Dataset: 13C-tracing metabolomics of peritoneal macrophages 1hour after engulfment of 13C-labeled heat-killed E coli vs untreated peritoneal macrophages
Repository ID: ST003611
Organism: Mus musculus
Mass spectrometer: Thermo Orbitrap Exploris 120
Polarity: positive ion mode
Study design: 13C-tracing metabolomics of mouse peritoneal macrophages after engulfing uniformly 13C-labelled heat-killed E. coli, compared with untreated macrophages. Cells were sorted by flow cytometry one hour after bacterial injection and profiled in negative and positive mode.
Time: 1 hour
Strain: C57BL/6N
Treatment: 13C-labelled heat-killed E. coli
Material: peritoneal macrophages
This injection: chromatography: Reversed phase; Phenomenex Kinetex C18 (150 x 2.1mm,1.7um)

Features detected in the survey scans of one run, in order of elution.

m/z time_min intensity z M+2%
303.058 1.79 9.9e4 - -
209.115 1.79 8.7e4 - -
139.018 1.79 6.9e4 - -
253.104 1.79 6.3e4 - -
182.190 1.80 4.6e5 - -
293.186 1.80 3.7e5 - -
169.122 1.80 3.0e5 - -
295.115 1.80 2.1e5 - -
129.127 1.80 1.3e5 - -
291.196 1.80 1.0e5 - -
281.136 1.80 8.9e4 - -
290.160 1.80 8.1e4 - -
214.141 1.80 7.7e4 - -
126.972 1.80 6.1e4 - -
183.988 1.80 5.7e4 - -
218.211 1.80 1.3e6 1 -
94.045 1.80 9.4e5 - -
590.280 1.80 4.1e5 2 -
207.115 1.80 2.0e5 - -
245.138 1.80 1.9e5 - -
377.746 1.80 1.6e5 - -
84.044 1.80 1.3e5 - -
174.185 1.80 1.1e5 - -
283.115 1.80 1.0e5 - -
327.217 1.80 9.3e4 - -
323.110 1.80 8.3e4 - -
270.042 1.80 7.1e4 - -
203.164 1.80 6.9e4 - -
385.220 1.81 5.9e5 1 -
345.227 1.81 2.9e5 1 -
285.131 1.81 1.7e5 - -
255.120 1.81 1.6e5 - -
215.164 1.81 9.1e4 - -
225.146 1.81 7.8e4 - -
358.270 1.81 7.8e4 - -
325.126 1.81 6.9e4 - -
111.039 1.81 4.5e5 - -
235.094 1.81 1.8e5 - -
341.157 1.81 1.6e5 - -
257.168 1.81 7.5e4 - -
355.173 1.81 7.2e4 - -
99.512 1.82 7.5e5 - -
308.275 1.82 9.2e4 - -
411.199 1.82 7.2e4 - -
191.164 1.82 7.0e4 - -
185.154 1.82 1.7e5 - -
194.115 1.82 1.4e5 - -
172.133 1.82 1.2e5 - -
331.205 1.82 9.7e4 - -
328.155 1.82 9.0e4 - -
415.262 1.82 8.9e4 - -
200.996 1.82 8.1e4 - -
265.105 1.82 8.1e4 - -
257.172 1.82 7.2e4 - -
321.131 1.82 6.7e4 - -
434.762 1.82 6.5e4 - -
309.127 1.83 1.1e6 1 -
90.008 1.83 1.4e5 - -
252.080 1.83 1.3e5 - -
274.147 1.83 1.0e5 - -
269.172 1.83 9.2e4 - -
123.040 1.83 8.3e4 - -
426.189 1.83 7.5e4 - -
129.091 1.83 7.0e4 - -
344.215 1.83 6.5e4 - -
172.956 1.83 3.7e5 - -
281.172 1.83 1.3e5 - -
223.180 1.83 1.3e5 - -
419.264 1.83 1.1e5 - -
268.171 1.83 1.1e5 - -
401.753 1.83 8.4e4 2 -
332.243 1.83 8.3e4 - -
178.991 1.83 7.4e4 - -
259.190 1.83 6.0e4 - -
273.167 1.84 6.8e5 1 -
805.763 1.84 5.0e5 3 -
251.185 1.84 3.2e5 - -
167.013 1.84 2.7e5 - -
102.536 1.84 1.9e5 - -
116.053 1.84 1.3e5 - -
288.217 1.84 1.2e5 - -
311.146 1.84 1.1e5 - -
174.953 1.84 1.1e5 - -
241.180 1.84 1.1e5 - -
214.123 1.84 8.9e4 - -
397.183 1.84 7.5e4 - -
127.112 1.84 4.3e5 - -
496.340 1.84 4.2e5 1 -
217.180 1.84 2.8e5 1 -
810.436 1.84 8.0e4 3 -
137.133 1.84 7.4e5 1 -
519.138 1.84 4.1e5 1 -
329.159 1.84 3.0e5 1 -
186.222 1.84 2.2e5 - -
284.058 1.84 1.5e5 - -
97.065 1.84 1.2e5 - -
361.222 1.84 1.2e5 - -
293.136 1.84 8.9e4 - -
271.151 1.84 8.9e4 - -
81.070 1.84 8.3e4 - -
201.185 1.84 8.0e4 - -
213.112 1.84 7.9e4 - -
325.162 1.84 7.3e4 - -
357.152 1.84 5.9e4 - -
229.144 1.84 5.9e4 - -
122.547 1.85 2.6e5 - -
114.074 1.85 1.9e5 - -
90.008 1.85 1.7e5 - -
497.156 1.85 1.2e5 - -
313.162 1.85 9.0e4 - -
385.183 1.85 5.9e4 - -
218.121 1.85 1.1e6 1 -
441.246 1.85 8.0e5 1 -
269.136 1.85 3.1e5 - -
271.115 1.85 1.5e5 - -
198.149 1.85 1.5e5 - -
401.253 1.85 1.2e5 - -
95.044 1.85 9.4e4 - -
171.101 1.85 6.2e4 - -
188.201 1.86 4.5e5 - -
339.142 1.86 4.3e5 1 -
251.125 1.86 1.1e5 - -
216.159 1.86 1.1e5 - -
238.141 1.86 1.0e5 - -
334.186 1.86 9.2e4 - -
128.107 1.86 9.0e4 - -
221.131 1.86 8.8e4 - -
187.096 1.86 6.2e4 - -
97.515 1.86 4.3e5 - -
239.162 1.86 3.3e5 1 -
131.974 1.86 3.2e5 - -
445.277 1.86 2.4e5 1 -
291.196 1.86 1.5e5 - -
238.090 1.86 1.3e5 - -
325.228 1.86 1.3e5 - -
405.285 1.86 8.9e4 - -
423.295 1.86 8.5e4 - -
337.162 1.86 7.6e4 - -
343.173 1.86 7.2e4 - -
299.149 1.86 6.1e4 - -
399.199 1.86 5.9e4 - -
182.985 1.87 1.3e6 - -
246.243 1.87 1.2e6 1 -
99.014 1.87 4.1e5 - -
229.141 1.87 1.9e5 - -
309.206 1.87 1.4e5 - -
187.133 1.87 1.2e5 - -
140.068 1.87 1.1e5 - -
202.217 1.87 1.1e5 - -
207.099 1.87 5.8e4 - -
199.169 1.87 6.7e5 1 -
345.227 1.87 5.2e5 1 -
310.162 1.87 2.1e5 2 -
279.120 1.87 1.2e5 - -
606.329 1.87 1.1e5 - -
274.165 1.87 8.6e4 - -
125.096 1.87 8.1e4 - -
167.055 1.87 7.2e4 - -
221.190 1.87 6.7e4 - -
149.045 1.88 6.2e4 - -
309.167 1.88 6.2e4 - -
359.107 1.88 6.6e5 1 -
337.125 1.88 3.3e5 1 -
164.074 1.88 8.6e4 - -
279.157 1.88 8.4e4 - -
167.999 1.88 7.9e4 - -
376.202 1.88 6.0e4 - -
163.133 1.88 5.3e5 - -
331.209 1.88 3.6e5 - -
309.227 1.88 2.4e5 - -
166.112 1.88 1.4e5 - -
283.188 1.88 1.0e5 - -
111.969 1.88 9.2e4 - -
285.066 1.88 5.9e4 - -
526.294 1.89 2.3e5 - -
172.206 1.89 1.3e5 - -
331.248 1.89 1.2e5 - -
360.274 1.89 9.5e4 - -
107.071 1.89 9.0e4 - -
724.723 1.89 8.9e4 3 -
422.743 1.89 8.8e4 - -
227.128 1.89 8.5e4 - -
302.305 1.89 6.4e4 - -
225.149 1.89 6.1e4 - -
141.959 1.89 6.3e5 - -
339.285 1.89 5.3e5 - -
371.240 1.89 2.2e5 - -
212.165 1.89 2.1e5 - -
337.279 1.89 1.7e5 - -
230.175 1.89 1.4e5 - -
195.993 1.89 1.4e5 - -
411.304 1.89 1.2e5 - -
338.282 1.89 1.1e5 - -
353.157 1.89 8.7e4 - -
369.188 1.89 7.0e4 - -
307.248 1.89 6.3e4 - -
367.209 1.90 1.1e6 1 -
546.354 1.90 3.2e5 1 -
111.519 1.90 2.5e5 - -
68.993 1.90 1.1e5 - -
207.159 1.90 1.1e5 - -
786.449 1.90 1.0e5 - -
316.248 1.90 9.6e4 - -
180.990 1.90 9.5e4 - -
117.960 1.90 9.1e4 - -
252.157 1.90 8.3e4 - -
454.273 1.90 7.3e4 - -
471.246 1.90 6.7e4 - -
327.217 1.90 4.7e5 1 -
349.258 1.90 2.5e5 1 -
90.008 1.90 1.7e5 - -
329.193 1.90 7.2e4 - -
237.110 1.90 7.0e4 - -
179.106 1.90 6.8e4 - -
222.606 1.90 5.8e4 - -
331.418 1.91 3.6e5 - -
332.422 1.91 2.8e5 - -
165.711 1.91 1.4e5 - -
365.193 1.91 1.4e5 - -
383.204 1.91 1.3e5 - -
251.161 1.91 1.2e5 - -
268.063 1.91 1.1e5 - -
371.264 1.91 1.1e5 - -
223.130 1.91 7.7e4 - -
197.117 1.91 7.1e4 - -
100.014 1.91 6.7e4 - -
237.147 1.91 6.6e4 - -
401.215 1.91 6.3e4 - -
349.199 1.91 6.0e4 - -
378.249 1.91 5.9e4 - -
522.356 1.91 9.7e5 1 -
183.078 1.91 7.1e5 - -
187.729 1.91 4.5e5 - -
166.213 1.91 3.9e5 - -
166.714 1.91 3.8e5 - -
213.185 1.91 1.9e5 - -
88.509 1.91 1.8e5 - -
235.147 1.91 1.6e5 - -
205.060 1.91 1.5e5 - -
77.999 1.91 1.4e5 - -
393.298 1.91 1.4e5 - -
760.432 1.91 1.3e5 - -
544.338 1.91 1.2e5 - -
233.078 1.91 1.2e5 - -
152.995 1.91 1.1e5 - -
187.227 1.91 1.1e5 - -
293.095 1.91 1.1e5 - -
165.209 1.91 1.0e5 - -
112.967 1.91 9.6e4 - -
353.145 1.91 8.4e4 - -
269.138 1.91 8.4e4 - -
143.107 1.91 7.5e4 - -
309.131 1.91 6.5e4 - -
526.314 1.92 3.6e5 - -
219.195 1.92 1.5e5 - -
329.411 1.92 1.0e5 - -
260.163 1.92 9.2e4 - -
288.641 1.92 8.4e4 - -
330.415 1.92 7.9e4 - -
129.127 1.92 7.2e4 - -
397.238 1.92 6.4e4 - -
176.071 1.92 8.8e5 1 -
357.088 1.92 8.1e5 1 -
89.008 1.92 1.9e5 - -
215.530 1.92 1.9e5 - -
236.043 1.92 1.6e5 - -
814.985 1.92 1.2e5 - -
111.117 1.92 1.1e5 - -
224.171 1.92 8.9e4 - -
216.196 1.92 7.9e4 - -
421.735 1.92 6.6e4 - -
123.117 1.92 5.7e4 - -
110.522 1.93 9.6e5 - -
110.519 1.93 1.9e5 - -
295.152 1.93 1.9e5 - -
361.447 1.93 1.4e5 - -
323.147 1.93 9.9e4 - -
181.988 1.93 9.6e4 - -
112.518 1.93 8.1e4 - -
241.144 1.93 7.5e4 - -
367.132 1.93 7.2e4 - -
318.191 1.93 6.5e4 - -
307.152 1.93 5.7e4 - -
118.528 1.93 3.1e5 - -
318.300 1.93 2.9e5 1 -
301.285 1.93 2.4e5 - -
389.251 1.93 2.3e5 - -
290.269 1.93 1.8e5 - -
90.008 1.93 1.6e5 - -
384.296 1.93 1.3e5 - -
413.247 1.93 1.1e5 - -
200.164 1.93 1.0e5 - -
386.290 1.93 1.0e5 - -
455.225 1.93 9.0e4 - -
271.274 1.93 8.6e4 - -
376.202 1.93 7.8e4 - -
238.150 1.93 6.8e4 - -
327.180 1.93 6.7e4 - -
628.539 1.93 6.3e4 - -
266.173 1.93 6.2e5 1 -
151.112 1.93 2.9e5 - -
510.392 1.93 2.6e5 1 -
367.173 1.93 2.5e5 - -
367.269 1.93 1.4e5 - -
504.309 1.93 1.1e5 - -
144.138 1.93 1.0e5 - -
362.217 1.93 1.0e5 - -
527.318 1.93 9.9e4 - -
385.183 1.93 8.5e4 - -
221.115 1.93 7.8e4 - -
415.233 1.93 7.7e4 - -
229.216 1.93 7.5e4 - -
113.096 1.93 7.3e4 - -
279.093 1.93 6.0e4 - -
186.222 1.94 3.4e5 - -
90.507 1.94 3.2e5 - -
175.169 1.94 2.4e5 - -
135.081 1.94 2.1e5 - -
141.091 1.94 1.3e5 - -
285.290 1.94 9.9e4 - -
177.148 1.94 8.0e4 - -
351.178 1.94 7.5e4 - -
101.509 1.94 6.1e4 - -
399.764 1.94 6.3e5 2 -
790.559 1.94 6.3e5 - -
199.130 1.94 3.8e5 - -
369.264 1.94 3.4e5 1 -
443.241 1.94 2.7e5 - -
250.619 1.94 1.4e5 - -
415.261 1.94 1.0e5 - -
157.159 1.94 9.1e4 - -
251.619 1.94 8.7e4 - -
83.086 1.94 8.4e4 - -
249.221 1.94 8.3e4 - -
603.535 1.94 8.1e4 - -
767.928 1.94 7.2e4 - -
657.236 1.94 6.1e4 - -
99.512 1.95 9.0e5 - -
422.311 1.95 7.9e5 1 -
384.290 1.95 7.4e5 1 -
109.522 1.95 7.0e5 - -
272.258 1.95 2.0e5 - -
115.964 1.95 2.0e5 - -
550.387 1.95 2.0e5 - -
230.106 1.95 1.9e5 - -
759.930 1.95 1.5e5 1 -
288.253 1.95 1.4e5 - -
98.514 1.95 1.3e5 - -
211.169 1.95 1.2e5 - -
887.565 1.95 1.1e5 - -
400.748 1.95 9.3e4 - -
544.345 1.95 8.7e4 - -
386.732 1.95 7.5e4 - -
450.342 1.95 7.0e4 - -
277.216 1.95 6.5e4 - -
385.346 1.95 6.2e4 - -
111.522 1.95 3.9e5 - -
244.263 1.95 2.6e5 - -
339.232 1.95 1.9e5 - -
112.520 1.95 1.9e5 - -
434.305 1.95 1.7e5 2 -
200.237 1.95 1.6e5 - -
421.772 1.95 1.1e5 - -
288.290 1.96 1.0e6 1 -
85.076 1.96 1.0e6 - -
812.544 1.96 2.1e5 - -
393.740 1.96 1.7e5 - -
101.071 1.96 1.5e5 - -
388.306 1.96 1.2e5 - -
527.297 1.96 1.1e5 - -
256.264 1.96 9.9e4 - -
255.159 1.96 8.2e4 - -
368.279 1.96 8.0e4 - -
76.039 1.96 7.7e4 - -
344.280 1.96 9.6e5 1 -
518.322 1.96 6.1e5 1 -
407.756 1.96 2.8e5 - -
296.146 1.96 2.3e5 2 -
304.285 1.96 1.7e5 - -
366.139 1.96 1.6e5 - -
130.522 1.96 1.4e5 - -
814.560 1.96 1.3e5 - -
815.487 1.96 1.3e5 - -
627.535 1.96 1.2e5 - -
158.986 1.96 1.2e5 - -
406.748 1.96 1.2e5 - -
399.740 1.96 1.1e5 - -
267.193 1.96 8.5e4 - -
391.284 1.96 8.1e4 - -
277.141 1.96 7.4e4 - -
610.335 1.96 6.5e4 - -
230.248 1.97 1.1e6 1 -
298.274 1.97 6.5e5 1 -
131.534 1.97 6.0e5 - -
184.986 1.97 4.8e5 - -
227.201 1.97 4.5e5 1 -
214.253 1.97 4.2e5 - -
791.563 1.97 3.0e5 - -
245.211 1.97 2.1e5 - -
836.544 1.97 2.0e5 1 -
